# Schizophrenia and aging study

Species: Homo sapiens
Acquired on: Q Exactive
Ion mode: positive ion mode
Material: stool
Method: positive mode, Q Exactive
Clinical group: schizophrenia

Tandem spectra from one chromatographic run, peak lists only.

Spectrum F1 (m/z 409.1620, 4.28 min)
        mz  rel. int.
---------------------
   72.0812          8
   80.9480         10
   85.8658          6
   90.9767         20
   91.8889         10
   99.0437          7
  108.0742          6
  110.1048          6
  130.9271          6
  158.9642          8
  159.1166          7
  304.1158          8
  322.2700          7
  409.1620        100

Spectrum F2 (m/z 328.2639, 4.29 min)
        mz  rel. int.
---------------------
   81.0700         12
   90.9767          9
   91.8893          5
   95.0856          6
   97.0649          6
  123.1170          5
  137.8316          5
  138.1282          8
  190.1232          8
  244.1699          8
  251.1097          5
  275.2026          5
  293.2125          6
  328.2635        100

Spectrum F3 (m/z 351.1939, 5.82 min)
        mz  rel. int.
---------------------
   57.0703         10
   69.0701          9
   71.0858         14
   80.9479         15
   81.0698          7
   85.1012          8
   89.0596         13
   90.9765         15
   91.8877         14
  109.1012         11
  195.1227         10
  317.2465          8
  334.3095         11
  351.1940        100

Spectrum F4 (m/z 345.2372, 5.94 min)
        mz  rel. int.
---------------------
   55.0546          1
   69.0701          1
   81.0700          1
   83.0857          1
   91.8896          1
   95.0855          1
   97.0648          1
  109.1012          1
  119.0857          2
  121.1014          1
  123.0806          1
  245.2265          1
  263.2380          1
  345.2374        100

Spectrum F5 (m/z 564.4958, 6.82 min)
        mz  rel. int.
---------------------
   60.0448         10
   66.9197          4
   71.0857          7
   78.0325          5
  124.9437          5
  142.9390          6
  188.2122          6
  215.1276         12
  252.1816          5
  328.0054          6
  337.7278          6
  426.2927          7
  454.0764          6
  564.4958        100

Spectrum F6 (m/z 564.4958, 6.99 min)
        mz  rel. int.
---------------------
   57.0703          8
   60.0448         12
   81.0701          8
   91.8883          6
   95.0854          6
  107.0859          5
  123.1169          6
  126.9857          5
  131.0858          6
  234.0970          7
  312.3850          5
  413.7359          5
  436.0554          5
  564.4960        100

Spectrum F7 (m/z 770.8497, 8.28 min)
        mz  rel. int.
---------------------
   67.0977          6
   90.9766         36
  120.0127          9
  158.9641         46
  221.9729          7
  226.9513        100
  271.2505         10
  289.1888          7
  336.1267          7
  336.3129          8
  362.9255         14
  406.8193          9
  407.7492          9
  449.3145          7

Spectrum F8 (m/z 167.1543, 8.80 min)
        mz  rel. int.
---------------------
   84.9598        100
  102.9703         17
  120.9809          5
  125.9864          5
  128.0193          3
  143.9971          5
  146.0300          3
  167.1543         12
